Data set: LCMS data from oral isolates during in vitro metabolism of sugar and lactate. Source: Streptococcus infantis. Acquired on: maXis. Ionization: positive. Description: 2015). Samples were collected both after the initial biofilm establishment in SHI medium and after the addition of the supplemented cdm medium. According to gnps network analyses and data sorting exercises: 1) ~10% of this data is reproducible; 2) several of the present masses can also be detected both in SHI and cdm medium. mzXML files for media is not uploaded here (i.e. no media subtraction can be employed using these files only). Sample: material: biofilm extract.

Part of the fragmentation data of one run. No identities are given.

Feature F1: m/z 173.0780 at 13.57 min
big peaks [>30%]: [173.0777]
mid-size peaks [5-30%]: [132.0653 135.1039 159.0932 160.0976]

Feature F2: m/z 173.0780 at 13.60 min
big peaks [>30%]: [173.0765]
mid-size peaks [5-30%]: [134.0903 135.1039 144.0805 158.0988 159.0918 160.0991]

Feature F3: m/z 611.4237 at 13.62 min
big peaks [>30%]: [611.4261]
mid-size peaks [5-30%]: [135.0033 158.9665 172.1129 200.9549 217.1040 225.0968 226.9529 321.8579 336.9253 404.9213 472.9029 498.8480 502.5309 540.8887 548.5418 570.2266 574.5214 607.4425 609.4048 609.5021 609.6161]

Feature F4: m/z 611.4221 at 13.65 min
big peaks [>30%]: [611.4199]
mid-size peaks [5-30%]: [150.1275 200.9501 216.9195 217.1087 226.9505 237.9203 271.9835 309.0311 311.3094 330.2784 362.9291 363.2422 445.0036 472.9056 474.9455 543.3945 577.8566 608.5255 608.5806 609.4630 609.5190]

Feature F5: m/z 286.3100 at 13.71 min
big peaks [>30%]: [286.3085]
mid-size peaks [5-30%]: [193.8867 198.9772 217.0758 218.9168 231.1807 239.1539 260.1442 268.2923 284.1957 284.2867 284.3304]
small peaks [<5%]: [268.1139 269.2687]

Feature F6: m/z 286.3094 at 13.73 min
big peaks [>30%]: [286.3095]
mid-size peaks [5-30%]: [129.0612 192.1006 216.9337 217.1096 218.9198 225.1414 235.8981 257.0974 268.2988 271.1270 284.2894 284.3317]

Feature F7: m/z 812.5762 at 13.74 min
big peaks [>30%]: [150.1271]
mid-size peaks [5-30%]: [134.9998 146.9896 151.1307 158.9613 172.1206 184.0766 200.9445 216.9202 226.9418 242.1101 265.9649 268.9391 300.8910 353.0385 456.8316 472.9097 488.1791 554.4912 678.9261 748.8095 810.7648]

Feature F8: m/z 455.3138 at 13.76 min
big peaks [>30%]: [455.3147]
mid-size peaks [5-30%]: [416.9850 453.3758]
small peaks [<5%]: [200.0512 217.0968 226.9429 252.8612 318.9330 322.2649 329.1799 330.1694 342.9037 414.2705 425.2758 439.0779 452.4313 452.4821 452.5117 453.2961 453.4182 453.4808 453.5284]

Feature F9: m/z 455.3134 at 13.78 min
big peaks [>30%]: [455.3096]
small peaks [<5%]: [184.8872 200.2002 228.2427 252.2664 252.8737 260.9377 270.9696 305.9731 320.8729 326.8612 342.2955 386.9044 399.1035 414.9712 435.8057 441.2278 452.4139 452.5146 453.2186 453.2949 453.3711]

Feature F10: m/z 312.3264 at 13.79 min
big peaks [>30%]: [312.3250]
mid-size peaks [5-30%]: [150.1318 158.9663 175.0310 175.9512 200.1974 226.9497 243.9374 244.9705 268.2930 309.1599 310.2980]

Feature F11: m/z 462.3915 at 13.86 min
big peaks [>30%]: [226.9493 462.3902]
mid-size peaks [5-30%]: [132.9816 135.0043 158.9561 214.2566 217.1064 242.2933 258.9064 260.9503 265.9581 270.9734 321.2255 327.9052 345.7726 393.2121 394.8918 418.1962 459.2546 459.4155 459.4850 460.3899]

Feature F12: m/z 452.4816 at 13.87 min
big peaks [>30%]: [452.4797]
mid-size peaks [5-30%]: [181.9491 200.2057 218.9196 228.2292 228.2696 229.2359 238.1161 243.9403 256.2578 268.9616 300.9977 315.0065 315.8725 318.0232 328.3631 336.9283 344.0945 349.2118 382.3258 391.0059 450.1770]

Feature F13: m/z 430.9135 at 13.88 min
big peaks [>30%]: [226.9497]
mid-size peaks [5-30%]: [90.9744 136.1062 149.0315 150.0268 158.9632 159.9664 183.9627 184.8898 228.9467 267.0523 295.9364 362.9186 373.2201 388.1932 415.2669 428.3085 429.3158]

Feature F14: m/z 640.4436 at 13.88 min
big peaks [>30%]: [640.4446]
mid-size peaks [5-30%]: [122.0900 129.9807 134.0939 135.0043 150.1265 158.9687 200.9516 233.1304 245.0700 268.9616 299.1945 310.3063 311.2928 328.3205 364.9005 470.3331 525.3677 552.6082 572.9327 594.5784 597.4897]

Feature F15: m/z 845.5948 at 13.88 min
big peaks [>30%]: [150.1269 226.9534 845.5917]
mid-size peaks [5-30%]: [200.9498 223.2072 231.1321 255.9368 262.1380 362.1873 373.1355 435.9342 472.9091 473.0260 498.8292 511.8256 530.5352 540.8765 595.8911 713.0032 826.7089 842.6705 843.6335]

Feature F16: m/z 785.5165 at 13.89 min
big peaks [>30%]: [150.1256 785.5182]
mid-size peaks [5-30%]: [136.1146 158.9636 180.1816 200.9570 226.9517 242.9249 281.1071 318.0055 349.2341 423.3647 469.3151 516.8900 539.3085 558.8622 583.8889 594.5461 783.2335 783.5089 783.6860 783.8018]

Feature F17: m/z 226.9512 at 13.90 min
big peaks [>30%]: [98.9615 111.1161 114.0953 126.9714 128.1380 142.1542 157.0972 158.9641 166.0596 167.1463 167.1771 170.1521 182.0861 183.0946 184.1059 184.2028 186.1096 196.1126 207.1473 212.0774]

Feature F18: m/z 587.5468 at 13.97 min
big peaks [>30%]: [587.5452]
mid-size peaks [5-30%]: [165.1404 218.9169 226.9498 343.2353 352.8927 361.3625 374.1698 420.8914 435.9140 441.3201 462.8707 584.5138 585.4856]
small peaks [<5%]: [167.9889 260.9539 469.3290 531.3751 539.5068 541.4050 541.4976 584.4221]

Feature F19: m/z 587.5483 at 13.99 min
big peaks [>30%]: [587.5476]
mid-size peaks [5-30%]: [167.9890 180.1846 244.9800 245.1078 261.1341 268.9457 374.2018 386.9557 387.1984 419.1661 420.1813 449.8864 511.3268 546.4879 553.3719 584.8858 585.4726]
small peaks [<5%]: [226.9488 328.9012 352.8976 527.4645]

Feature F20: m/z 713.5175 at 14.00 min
big peaks [>30%]: [713.5153]
mid-size peaks [5-30%]: [150.1259 200.9525 710.6546]
small peaks [<5%]: [136.1122 151.1261 167.1542 172.1181 173.0777 217.1097 218.1109 265.9589 311.8289 505.8868 537.9930 543.0132 548.8679 645.5564 709.6656 710.4452 710.5488 711.5875]

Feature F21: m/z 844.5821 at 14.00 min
big peaks [>30%]: [226.9463 844.5840]
mid-size peaks [5-30%]: [136.1075 150.1273 265.9578 297.1399 343.2169 379.9252 396.9240 421.3285 452.8504 469.3239 495.5771 509.5597 678.8797 709.8120 773.5510 784.6502 805.6082 841.6550 842.1116 842.6218]

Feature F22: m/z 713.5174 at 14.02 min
big peaks [>30%]: [713.5128]
mid-size peaks [5-30%]: [136.1075 150.1272 200.9587 226.9458 239.9566 243.9283 265.9514 411.8679 670.4279 711.6574]
small peaks [<5%]: [129.9900 130.1602 178.9977 216.9309 263.9461 319.2068 352.8854 511.0344 709.6339 710.0529 710.9812]

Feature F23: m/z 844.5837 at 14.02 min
big peaks [>30%]: [844.5778]
mid-size peaks [5-30%]: [158.9740 217.1039 221.9695 226.9527 270.9805 305.1490 320.8552 362.9245 378.9212 430.9008 470.3367 472.9186 520.5852 561.9351 707.8589 709.4219 797.4633 808.0305 814.5325 842.2272 842.6937]

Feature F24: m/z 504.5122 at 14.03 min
big peaks [>30%]: [167.9916 242.2465 243.9376 254.2842 256.2673 284.2995 312.3423 429.4395 437.3489 438.2290 491.3153 501.3293 502.4221 502.5308 504.5178]
mid-size peaks [5-30%]: [135.0045 218.1932 224.0887 241.2810 256.3040 371.1512 457.2786]

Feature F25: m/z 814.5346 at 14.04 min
big peaks [>30%]: [150.1275 226.9502 554.4599 814.5366]
mid-size peaks [5-30%]: [135.0023 158.9665 173.0777 216.9236 243.1550 268.9360 274.9321 297.2876 365.1336 406.9390 492.5464 493.5577 555.4810 775.5566 776.5655 777.5637 791.5172 812.7081]

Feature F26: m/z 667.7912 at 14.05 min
big peaks [>30%]: [150.1320 175.1471 177.0964 215.1787 226.9534 294.9416 311.9380 362.9232 384.3802 392.8743 462.8839 469.3188 470.3279 511.3686 531.5270 535.9133 600.8923 630.6406 648.0875 664.6107 665.5296 665.5772]

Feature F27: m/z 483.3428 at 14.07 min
big peaks [>30%]: [483.3452]
mid-size peaks [5-30%]: [150.1248 203.0918 298.3078 329.1651 343.1915 349.1904 404.9864 418.9873 421.0226 480.5338 480.5471 480.9075 481.3325 481.3746 481.5478]
small peaks [<5%]: [171.0078 281.9327 339.1992 381.2496 475.0639 481.2567]

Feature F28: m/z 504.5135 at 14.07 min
big peaks [>30%]: [256.2639 284.2939 504.5134]
mid-size peaks [5-30%]: [107.0850 226.9538 243.9410 254.2432 284.3288 285.9301 300.9708 309.9834 320.9446 335.2812 340.3564 350.9517 356.2060 388.8396 399.2315 463.3506 465.3152 501.5198 502.3604]

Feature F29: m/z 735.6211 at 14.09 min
big peaks [>30%]: [735.6247]
mid-size peaks [5-30%]: [135.0023 150.1289 151.1360 158.9658 226.9511 261.1440 270.3283 270.9713 296.9378 306.8970 310.1656 429.3120 430.9199 563.4958 564.5095 587.5560 669.9698 732.5441 733.4287 733.5243 733.5994]

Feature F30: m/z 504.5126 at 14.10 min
big peaks [>30%]: [135.0070 504.5102]
mid-size peaks [5-30%]: [149.0197 169.9864 226.9491 252.2668 256.2609 260.9414 264.2633 265.9678 270.9734 300.9812 354.2816 388.8492 414.9679 437.2372 440.3261 447.3449 475.3804 501.3418 502.3369 502.4943]

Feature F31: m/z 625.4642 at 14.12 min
big peaks [>30%]: [226.9520 623.0270 625.4624]
mid-size peaks [5-30%]: [158.9626 204.9623 212.9163 244.9678 291.9314 328.2089 329.9599 340.3575 413.9656 420.8912 477.9830 488.8748 494.5147 581.4739 622.0292 622.5308 622.6133 623.0618 623.5126]

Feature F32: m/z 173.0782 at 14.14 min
big peaks [>30%]: [173.0771]
mid-size peaks [5-30%]: [156.0765 160.0952]
small peaks [<5%]: [90.9765 145.0789 147.0945 158.2046]

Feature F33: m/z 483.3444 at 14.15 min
big peaks [>30%]: [483.3428]
mid-size peaks [5-30%]: [480.5490 481.3097 481.5502]
small peaks [<5%]: [137.1311 158.9714 213.1456 217.0804 226.9548 256.3035 259.9102 287.9796 301.1984 329.1720 352.9040 354.8921 418.9909 424.4881 447.3445 459.3535 480.5056 481.3567]

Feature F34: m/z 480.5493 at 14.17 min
big peaks [>30%]: [226.9489 480.5446]
mid-size peaks [5-30%]: [216.9234 217.1068 226.2471 228.2730 242.2898 254.2683 257.1932 309.2056 343.1727 354.0003 437.2531 437.4654 441.1237 453.4224 463.2134 477.3384 478.3224 478.4376 478.4902 478.5531]

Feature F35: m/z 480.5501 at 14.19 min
big peaks [>30%]: [480.5484]
mid-size peaks [5-30%]: [90.9746 97.0623 148.1245 173.0751 218.9229 282.3303 284.9850 308.9538 309.0308 392.3182 394.2483 411.3350 413.3071 415.4381 441.3081 455.0046 477.4176 477.4741 478.2747 478.4371 478.5402]

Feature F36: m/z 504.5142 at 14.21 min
big peaks [>30%]: [504.5131]
mid-size peaks [5-30%]: [133.0668 135.0020 150.1272 151.1286 155.1802 170.1915 171.0181 174.0795 197.9737 226.9469 238.2549 239.9876 240.2651 280.2575 310.3127 367.1136 388.8414 437.1994 491.3642 501.4386 501.5206]

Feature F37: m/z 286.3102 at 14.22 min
big peaks [>30%]: [286.3100]
mid-size peaks [5-30%]: [184.8822 216.9194 217.1028 218.9172 241.1576 269.2986 284.0990 284.2900 284.3353]

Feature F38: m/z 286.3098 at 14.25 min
big peaks [>30%]: [286.3092]
mid-size peaks [5-30%]: [105.0700 217.0990 219.1026 233.0944 239.1404 243.1333 268.3033 271.1469 284.1491 284.1961 284.3370]
small peaks [<5%]: [284.3106]

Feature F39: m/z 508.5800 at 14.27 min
big peaks [>30%]: [508.5785]
mid-size peaks [5-30%]: [239.2355 256.2691 256.3026 284.2915 469.3150 492.5465 505.5197]
small peaks [<5%]: [135.1016 226.9517 257.2665 257.3044 268.3036 270.3166 283.3207 285.3040 324.8983 371.2967 440.9563 477.7607 501.6519 506.5711]

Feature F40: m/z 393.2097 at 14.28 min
big peaks [>30%]: [393.2090]
mid-size peaks [5-30%]: [128.1449 129.9831 135.0021 142.1164 150.1270 173.0776 199.1064 216.9249 226.9506 237.1376 265.9544 300.0354 319.1425 325.0324 349.1898 350.1798 390.2589 391.1914 391.2425 391.3015]

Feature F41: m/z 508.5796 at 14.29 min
big peaks [>30%]: [508.5794]
mid-size peaks [5-30%]: [270.3088 490.5284]
small peaks [<5%]: [97.1014 107.0827 107.9681 135.0069 189.0481 229.2330 235.1344 256.2656 285.2858 336.3600 371.1738 373.1742 464.5093 469.3197 469.3473 490.3800 493.5274 506.3745 506.5656]

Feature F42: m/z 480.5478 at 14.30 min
big peaks [>30%]: [480.5488]
mid-size peaks [5-30%]: [106.0678 217.1026 218.1048 226.9516 254.2840 256.2650 258.2889 270.3181 270.9762 309.9933 332.0631 436.9781 447.3188 449.1349 477.2779 477.4841 478.3742 478.4374 478.4873 478.5265 478.8183]

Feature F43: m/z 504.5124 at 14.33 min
big peaks [>30%]: [215.0968 239.9657 501.3393 502.5190 504.5149]
mid-size peaks [5-30%]: [132.9886 135.0045 181.9467 217.1009 265.9606 270.2789 284.2831 302.9902 305.1662 309.9988 371.1549 436.9742 438.9026 457.4019 501.5361 502.4360 502.4529]

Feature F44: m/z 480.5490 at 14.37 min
big peaks [>30%]: [480.5495]
mid-size peaks [5-30%]: [185.0662 206.8872 216.9194 217.0968 218.9245 226.9493 228.2702 243.9444 254.2813 258.9327 261.1407 270.3153 353.1025 364.8900 401.9282 436.4965 441.2914 460.4893 477.4856 478.2314 478.5009]

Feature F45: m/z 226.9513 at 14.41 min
big peaks [>30%]: [90.9766 96.9369 97.0977 105.0701 111.1157 126.9673 128.1158 128.1417 143.1554 158.9623 168.0795 184.0983 184.2028 211.1226 212.1272 225.2015]
mid-size peaks [5-30%]: [143.9566 185.2112 196.0992 225.1388]

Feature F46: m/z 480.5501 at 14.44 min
big peaks [>30%]: [480.5488]
mid-size peaks [5-30%]: [164.1471 174.9970 206.8957 217.1098 218.9171 219.1203 226.9549 228.2671 243.2822 254.8527 261.1213 267.1146 270.3151 331.1683 343.1212 396.0167 478.2268 478.4401 478.5054]
small peaks [<5%]: [346.3027 477.6525]

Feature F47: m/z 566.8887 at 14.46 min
big peaks [>30%]: [226.9511 294.9365 362.9264 430.9114]
mid-size peaks [5-30%]: [150.1318 154.1677 158.9640 227.9560 228.9561 272.9456 361.3134 363.9304 432.9647 450.9930 497.3420 498.9110 507.3293 518.5528 522.5577 563.5402 564.4469 564.6060]

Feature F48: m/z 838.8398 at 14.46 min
big peaks [>30%]: [150.1265 226.9511 430.9258 566.8873 702.8685]
mid-size peaks [5-30%]: [120.0841 136.1075 137.1171 149.1216 151.1317 158.9639 294.9449 362.9186 401.9398 431.9259 469.9240 480.9026 634.8702 654.6193 704.9283 820.5245 836.7662]

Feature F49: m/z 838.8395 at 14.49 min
big peaks [>30%]: [150.1255 226.9513]
mid-size peaks [5-30%]: [136.1127 158.9646 228.9562 265.9707 294.9350 315.9333 339.2137 352.8893 362.9218 392.8744 469.9501 498.8925 541.5259 566.8957 634.8749 635.4127 702.8616 770.8582 836.6585 837.2504]

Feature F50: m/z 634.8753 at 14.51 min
big peaks [>30%]: [150.1289 158.9619 226.9512 362.9290 430.9123 609.7302]
mid-size peaks [5-30%]: [225.0818 227.9494 306.8932 333.2758 363.9284 364.9391 396.8843 431.9198 432.9109 464.9884 498.9022 582.8756 598.4356 631.5565 632.5294 632.6046]

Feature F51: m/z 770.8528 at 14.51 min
big peaks [>30%]: [150.1266 226.9506]
mid-size peaks [5-30%]: [136.1145 137.1101 151.1289 158.9627 200.9542 228.9681 327.2286 362.9258 364.9333 430.9099 498.8988 500.9094 504.8891 566.8933 567.8887 598.8398 634.8742 711.6393 767.5779 768.5516]

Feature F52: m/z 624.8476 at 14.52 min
big peaks [>30%]: [226.9514 622.0301]
mid-size peaks [5-30%]: [121.1048 136.1145 150.1252 216.9251 265.9643 290.9245 350.9513 352.9033 393.9699 420.8859 430.9079 458.0023 475.9929 488.8640 539.9902 583.4978 622.5462 622.6067 622.9222 623.0290]

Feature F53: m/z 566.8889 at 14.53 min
big peaks [>30%]: [158.9620 226.9515 362.9258]
mid-size peaks [5-30%]: [90.9763 135.0070 135.0995 227.9570 268.2935 289.9116 294.9436 298.3421 363.9440 364.9280 430.9139 432.9176 435.0921 456.2284 498.8927 499.9023 513.8325 564.5492 565.3422]

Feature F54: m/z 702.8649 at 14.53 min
big peaks [>30%]: [158.9645 226.9508 430.9122 498.9021]
mid-size peaks [5-30%]: [123.0885 136.1087 150.1260 151.1301 164.1454 184.0729 294.9422 308.3106 310.9336 352.3325 362.9300 428.9533 513.9228 566.8911 629.8364 694.8237 700.6812 702.8575]
